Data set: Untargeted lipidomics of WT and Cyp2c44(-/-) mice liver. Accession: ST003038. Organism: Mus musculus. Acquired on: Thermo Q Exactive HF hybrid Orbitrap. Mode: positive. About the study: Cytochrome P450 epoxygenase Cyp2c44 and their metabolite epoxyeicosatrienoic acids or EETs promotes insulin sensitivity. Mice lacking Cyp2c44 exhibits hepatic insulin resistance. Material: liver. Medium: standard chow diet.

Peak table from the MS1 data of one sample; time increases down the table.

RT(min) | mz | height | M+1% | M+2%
7.12 | 413.2661 | 6.1e6 | - | -
7.12 | 435.3078 | 5.4e6 | 27 | -
7.12 | 756.5195 | 5.3e6 | 45 | -
7.12 | 640.5156 | 5.1e6 | 38 | -
7.12 | 480.3141 | 4.5e6 | - | -
7.12 | 583.4149 | 4.3e6 | 42 | -
7.12 | 400.3419 | 3.9e6 | - | -
7.12 | 596.5250 | 3.6e6 | 38 | -
7.12 | 826.5583 | 3.5e6 | 53 | -
7.12 | 445.2710 | 3.2e6 | - | -
7.12 | 555.4409 | 2.6e6 | - | -
7.12 | 566.5136 | 2.6e6 | - | -
7.12 | 614.5364 | 2.3e6 | 49 | -
7.12 | 684.5422 | 2.2e6 | 44 | -
7.12 | 626.5368 | 1.9e6 | - | -
7.12 | 582.5093 | 1.7e6 | - | -
7.12 | 467.3346 | 1.7e6 | - | -
7.12 | 654.5665 | 1.7e6 | - | -
7.12 | 645.4718 | 1.7e6 | - | -
7.12 | 640.5515 | 1.6e6 | - | -
7.12 | 658.5265 | 1.6e6 | - | -
7.12 | 496.4351 | 1.5e6 | - | -
7.12 | 420.2592 | 1.5e6 | - | -
7.12 | 642.4936 | 1.5e6 | - | -
7.12 | 670.5623 | 1.4e6 | - | -
7.12 | 486.3797 | 1.4e6 | - | -
7.12 | 406.2435 | 1.4e6 | - | -
7.12 | 453.3185 | 1.3e6 | - | -
7.12 | 380.2281 | 1.3e6 | - | -
7.12 | 568.4947 | 1.2e6 | - | -
7.12 | 812.5830 | 1.2e6 | - | -
7.12 | 452.2489 | 1.1e6 | - | -
7.12 | 470.3842 | 1.1e6 | - | -
7.12 | 621.4335 | 1.1e6 | - | -
7.12 | 295.1154 | 1.1e6 | - | -
7.12 | 418.2430 | 1.1e6 | - | -
7.12 | 670.4900 | 1.0e6 | - | -
7.12 | 450.2699 | 9.9e5 | - | -
7.13 | 758.5349 | 9.2e6 | 45 | -
7.13 | 770.5353 | 4.2e6 | 51 | -
7.13 | 456.4408 | 3.3e6 | - | -
7.13 | 604.4338 | 2.8e6 | - | -
7.13 | 439.4144 | 2.2e6 | - | -
7.13 | 462.3796 | 2.0e6 | - | -
7.13 | 523.4718 | 1.9e6 | - | -
7.13 | 461.3964 | 1.4e6 | - | -
7.13 | 557.4569 | 1.3e6 | - | -
7.13 | 390.2123 | 9.9e5 | - | -
7.14 | 539.4459 | 6.7e6 | 36 | -
7.14 | 336.2018 | 2.0e6 | - | -
7.14 | 290.1598 | 2.0e6 | - | -
7.14 | 348.2017 | 1.7e6 | - | -
7.14 | 680.5113 | 1.5e6 | - | -
7.14 | 439.3420 | 1.4e6 | - | -
7.14 | 740.5257 | 1.0e6 | - | -
7.14 | 860.4946 | 9.9e5 | - | -
7.16 | 342.3368 | 2.6e6 | - | -
7.16 | 536.3707 | 2.4e6 | - | -
7.16 | 668.5110 | 1.4e6 | - | -
7.16 | 450.3572 | 1.3e6 | - | -
7.16 | 636.5565 | 1.1e6 | - | -
7.17 | 398.3417 | 2.3e6 | - | -
7.17 | 795.5380 | 1.7e6 | - | -
7.17 | 648.4855 | 1.3e6 | - | -
7.19 | 596.4528 | 1.3e6 | - | -
7.20 | 367.3360 | 4.0e6 | 28 | -
7.20 | 371.3156 | 2.8e6 | - | -
7.20 | 570.5097 | 2.4e6 | 35 | -
7.20 | 613.4456 | 2.1e6 | - | -
7.20 | 388.3422 | 2.1e6 | - | -
7.20 | 508.4127 | 1.6e6 | - | -
7.20 | 461.3237 | 1.6e6 | - | -
7.20 | 353.1573 | 1.4e6 | - | -
7.20 | 802.5590 | 1.3e6 | 55 | -
7.20 | 217.0182 | 1.3e6 | - | -
7.20 | 397.1834 | 1.3e6 | - | -
7.20 | 341.1575 | 1.2e6 | - | -
7.20 | 561.4509 | 1.2e6 | - | -
7.22 | 739.6075 | 7.8e6 | 51 | -
7.22 | 702.2152 | 6.7e6 | 68 | 50
7.22 | 376.3423 | 5.8e6 | - | -
7.22 | 397.2714 | 3.9e6 | - | -
7.22 | 359.3158 | 3.5e6 | - | -
7.22 | 545.4538 | 3.5e6 | 34 | -
7.22 | 372.2932 | 2.1e6 | - | -
7.22 | 575.4652 | 1.8e6 | - | -
7.22 | 627.4249 | 1.7e6 | - | -
7.22 | 942.6443 | 1.3e6 | - | -
7.22 | 531.4385 | 1.1e6 | - | -
7.23 | 540.4983 | 9.3e6 | 37 | -
7.23 | 756.5584 | 8.9e6 | 48 | 10
7.23 | 755.5621 | 6.3e6 | - | -
7.23 | 478.1777 | 5.5e6 | 41 | -
7.23 | 667.5347 | 2.1e6 | - | -
7.23 | 626.4641 | 1.7e6 | - | -
7.23 | 682.5267 | 1.5e6 | 49 | -
7.23 | 627.4645 | 1.3e6 | - | -
7.23 | 838.5236 | 1.0e6 | - | -
7.24 | 858.5304 | 8.4e6 | 54 | -
7.24 | 401.3414 | 5.0e6 | - | -
7.24 | 479.3730 | 4.2e6 | 32 | -
7.24 | 420.3083 | 2.7e6 | - | -
7.24 | 814.5246 | 1.5e6 | 50 | -
7.24 | 671.4888 | 1.5e6 | - | -
7.26 | 564.4629 | 5.4e6 | 35 | -
7.26 | 415.3546 | 5.4e6 | 26 | -
7.26 | 431.3131 | 4.7e6 | 27 | -
7.26 | 547.4352 | 3.8e6 | - | -
7.26 | 566.4193 | 2.3e6 | - | -
7.26 | 734.4410 | 1.3e6 | - | -
7.26 | 427.2819 | 1.1e6 | - | -
7.26 | 410.4103 | 9.8e5 | - | -
7.26 | 447.2872 | 9.8e5 | - | -
7.28 | 405.2998 | 1.0e7 | 27 | -
7.28 | 363.3023 | 5.1e6 | 23 | -
7.28 | 477.4663 | 3.6e6 | 32 | -
7.28 | 495.4770 | 3.2e6 | - | -
7.28 | 610.5416 | 2.8e6 | 40 | -
7.28 | 380.3288 | 2.3e6 | 29 | -
7.28 | 592.4941 | 1.8e6 | - | -
7.28 | 424.3418 | 1.7e6 | - | -
7.28 | 536.4073 | 1.5e6 | - | -
7.28 | 273.2285 | 1.0e6 | - | -
7.29 | 538.1443 | 7.7e6 | 46 | 31
7.29 | 790.5247 | 5.2e6 | - | -
7.29 | 526.4098 | 3.3e6 | - | -
7.29 | 844.5473 | 3.0e6 | 50 | -
7.29 | 440.4458 | 2.8e6 | 33 | -
7.29 | 432.3834 | 1.4e6 | - | -
7.29 | 622.4440 | 1.1e6 | - | -
7.29 | 262.1649 | 1.1e6 | - | -
7.30 | 396.3105 | 3.8e6 | - | -
7.30 | 423.4193 | 1.3e6 | - | -
7.30 | 509.3832 | 1.0e6 | - | -
7.30 | 936.5831 | 1.0e6 | - | -
7.32 | 942.5467 | 5.2e6 | 49 | 13
7.32 | 925.5221 | 3.4e6 | 51 | -
7.32 | 834.5297 | 3.0e6 | 52 | -
7.32 | 900.5955 | 2.5e6 | 54 | -
7.32 | 522.4872 | 2.0e6 | - | -
7.32 | 654.5314 | 1.8e6 | 38 | -
7.32 | 626.5726 | 1.6e6 | 45 | -
7.32 | 842.5330 | 1.1e6 | - | -
7.32 | 300.2718 | 1.1e6 | - | -
7.32 | 850.5272 | 1.1e6 | - | -
7.33 | 605.4779 | 6.9e6 | - | -
7.33 | 865.5798 | 2.0e6 | - | -
7.33 | 444.3681 | 1.5e6 | - | -
7.35 | 788.5462 | 9.2e6 | 49 | -
7.35 | 510.4871 | 6.5e6 | 35 | -
7.35 | 564.4391 | 5.8e6 | 30 | -
7.35 | 898.5817 | 2.5e6 | - | -
7.35 | 926.6106 | 1.7e6 | - | -
7.35 | 552.5344 | 1.0e6 | - | -
7.36 | 463.3777 | 9.7e6 | 30 | -
7.36 | 506.3388 | 7.7e6 | 33 | -
7.36 | 489.3122 | 5.3e6 | - | -
7.36 | 566.4186 | 4.1e6 | 37 | -
7.36 | 584.4522 | 3.0e6 | 37 | -
7.36 | 783.5380 | 2.8e6 | - | -
7.36 | 645.4345 | 1.7e6 | 41 | -
7.36 | 802.5576 | 1.4e6 | 56 | -
7.36 | 868.6047 | 1.3e6 | - | -
7.36 | 426.4301 | 1.1e6 | - | -
7.36 | 688.4638 | 1.0e6 | - | -
7.38 | 846.5654 | 8.7e6 | 51 | -
7.38 | 796.5134 | 4.9e6 | 51 | -
7.38 | 666.5314 | 4.8e6 | - | -
7.38 | 804.5550 | 4.8e6 | 42 | -
7.38 | 780.5566 | 4.1e6 | 52 | -
7.38 | 834.5864 | 3.7e6 | 54 | -
7.38 | 746.5363 | 1.3e6 | 56 | -
7.38 | 656.5802 | 1.1e6 | - | -
7.39 | 589.4462 | 4.1e6 | 48 | 16
7.39 | 756.5565 | 3.5e6 | 50 | -
7.39 | 758.5349 | 2.7e6 | - | -
7.39 | 567.3806 | 2.4e6 | 37 | -
7.39 | 415.3349 | 2.1e6 | - | -
7.39 | 593.3958 | 1.7e6 | - | -
7.39 | 441.3504 | 1.6e6 | - | -
7.39 | 520.3758 | 1.2e6 | - | -
7.39 | 458.4199 | 1.2e6 | - | -
7.40 | 557.4564 | 1.0e7 | 38 | -
7.40 | 435.4191 | 6.6e6 | 33 | -
7.40 | 583.4140 | 4.6e6 | 36 | 13
7.40 | 557.3986 | 4.4e6 | 33 | -
7.40 | 528.4979 | 4.1e6 | 39 | -
7.40 | 539.4456 | 3.5e6 | 42 | -
7.40 | 526.4095 | 2.5e6 | 34 | -
7.40 | 664.5156 | 2.5e6 | 44 | -
7.40 | 889.4995 | 2.3e6 | 61 | -
7.40 | 822.5326 | 1.8e6 | - | -
7.40 | 221.1320 | 1.4e6 | - | -
7.40 | 221.1389 | 9.8e5 | - | -
7.42 | 494.3598 | 5.6e6 | 34 | -
7.42 | 784.5499 | 4.4e6 | 44 | -
7.42 | 638.4995 | 4.3e6 | 41 | -
7.42 | 849.5102 | 2.6e6 | 54 | -
7.43 | 778.5035 | 5.8e6 | 49 | -
7.43 | 510.3702 | 3.1e6 | 30 | -
